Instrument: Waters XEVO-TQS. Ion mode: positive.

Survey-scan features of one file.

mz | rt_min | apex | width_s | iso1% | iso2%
103.583 | 5.08 | 9.0e6 | 35 | - | -
156.223 | 5.08 | 7.0e6 | 22 | - | -
227.239 | 5.08 | 6.5e6 | 59 | - | -
157.504 | 5.11 | 9.5e7 | 6 | - | -
158.528 | 5.11 | 8.0e7 | 8 | - | -
158.977 | 5.11 | 5.4e7 | 6 | - | -
158.784 | 5.11 | 4.5e7 | 6 | - | -
238.444 | 5.11 | 2.7e7 | 29 | - | -
238.957 | 5.11 | 8.0e6 | 29 | - | -
155.711 | 5.11 | 7.3e6 | 8 | - | -
156.159 | 5.11 | 6.8e6 | 31 | - | -
171.336 | 5.11 | 5.6e6 | 55 | - | -
155.903 | 5.11 | 5.3e6 | 14 | - | -
149.755 | 5.11 | 5.0e6 | 18 | - | -
336.988 | 5.11 | 5.0e6 | 39 | - | -
235.499 | 5.15 | 1.5e7 | 33 | - | -
257.846 | 5.15 | 1.0e7 | 18 | - | -
258.038 | 5.15 | 9.1e6 | 18 | - | -
156.095 | 5.15 | 8.1e6 | 18 | - | -
239.085 | 5.15 | 8.0e6 | 37 | - | -
257.910 | 5.15 | 8.0e6 | 24 | - | -
239.213 | 5.15 | 7.7e6 | 39 | - | -
155.775 | 5.15 | 7.6e6 | 10 | - | -
258.231 | 5.15 | 6.9e6 | 24 | - | -
257.718 | 5.15 | 6.8e6 | 22 | - | -
155.967 | 5.15 | 5.7e6 | 27 | - | -
56.127 | 5.15 | 5.3e6 | 20 | - | -
236.780 | 5.18 | 1.1e8 | 27 | - | -
235.563 | 5.18 | 8.6e7 | 29 | - | -
237.996 | 5.18 | 4.2e7 | 27 | - | -
238.060 | 5.18 | 4.1e7 | 31 | - | -
237.932 | 5.18 | 3.8e7 | 35 | - | -
238.252 | 5.18 | 3.6e7 | 29 | - | -
238.316 | 5.18 | 3.1e7 | 29 | - | -
237.804 | 5.18 | 3.0e7 | 27 | - | -
508.449 | 5.18 | 1.4e7 | 12 | - | -
508.513 | 5.18 | 1.4e7 | 14 | - | -
508.577 | 5.18 | 1.3e7 | 14 | - | -
104.287 | 5.18 | 1.0e7 | 35 | - | -
238.893 | 5.18 | 9.1e6 | 39 | - | -
258.102 | 5.18 | 8.9e6 | 24 | - | -
258.295 | 5.18 | 8.7e6 | 18 | - | -
171.080 | 5.18 | 7.4e6 | 37 | - | -
170.823 | 5.18 | 6.3e6 | 51 | - | -
237.420 | 5.22 | 1.1e8 | 27 | - | -
237.484 | 5.22 | 8.2e7 | 31 | - | -
237.548 | 5.22 | 6.7e7 | 27 | - | -
237.612 | 5.22 | 4.8e7 | 24 | - | -
238.188 | 5.22 | 4.0e7 | 27 | - | -
238.124 | 5.22 | 4.0e7 | 31 | - | -
237.868 | 5.22 | 3.9e7 | 31 | - | -
237.676 | 5.22 | 3.8e7 | 33 | - | -
237.740 | 5.22 | 3.7e7 | 31 | - | -
238.380 | 5.22 | 3.6e7 | 22 | - | -
238.508 | 5.22 | 2.3e7 | 24 | - | -
238.573 | 5.22 | 1.4e7 | 24 | - | -
104.159 | 5.22 | 1.4e7 | 41 | - | -
238.637 | 5.22 | 1.1e7 | 39 | - | -
103.647 | 5.22 | 9.4e6 | 39 | - | -
239.149 | 5.22 | 7.9e6 | 39 | - | -
238.701 | 5.22 | 7.8e6 | 41 | - | -
171.144 | 5.22 | 7.6e6 | 47 | - | -
171.208 | 5.22 | 6.2e6 | 43 | - | -
178.316 | 5.25 | 1.2e7 | 100 | - | -
177.931 | 5.25 | 1.2e7 | 124 | - | -
178.380 | 5.25 | 9.5e6 | 67 | - | -
162.947 | 5.25 | 9.3e6 | 8 | - | -
233.450 | 5.25 | 7.6e6 | 43 | - | -
216.801 | 5.25 | 7.0e6 | 18 | - | -
216.865 | 5.25 | 6.8e6 | 43 | - | -
219.362 | 5.28 | 1.5e7 | 10 | - | -
218.850 | 5.28 | 1.1e7 | 8 | - | -
218.722 | 5.28 | 8.7e6 | 18 | - | -
150.075 | 5.28 | 6.8e6 | 12 | - | -
150.139 | 5.28 | 6.2e6 | 41 | - | -
640.397 | 5.32 | 9.7e7 | 12 | - | -
640.525 | 5.32 | 8.3e7 | 12 | - | -
219.490 | 5.32 | 9.9e6 | 10 | - | -
217.185 | 5.32 | 7.2e6 | 49 | - | -
150.203 | 5.32 | 6.3e6 | 39 | - | -
345.120 | 5.35 | 1.2e7 | 45 | - | -
295.241 | 5.35 | 8.7e6 | 8 | - | -
294.857 | 5.35 | 8.1e6 | 8 | - | -
294.921 | 5.35 | 8.1e6 | 14 | - | -
345.184 | 5.39 | 1.1e7 | 41 | - | -
345.248 | 5.39 | 1.0e7 | 39 | - | -
344.864 | 5.39 | 9.6e6 | 39 | - | -
194.133 | 5.39 | 8.7e6 | 20 | - | -
280.386 | 5.39 | 7.2e6 | 10 | - | -
344.928 | 5.42 | 1.1e7 | 45 | - | -
279.745 | 5.42 | 9.6e6 | 100 | - | -
233.642 | 5.42 | 8.3e6 | 61 | - | -
158.208 | 5.45 | 3.0e7 | 49 | - | -
157.696 | 5.45 | 2.6e7 | 49 | - | -
293.128 | 5.49 | 1.6e7 | 31 | - | -
148.859 | 5.49 | 1.5e7 | 8 | - | -
148.730 | 5.49 | 1.5e7 | 8 | - | -
293.256 | 5.49 | 1.4e7 | 10 | - | -
293.384 | 5.49 | 1.4e7 | 8 | - | -
292.872 | 5.49 | 1.4e7 | 10 | - | -
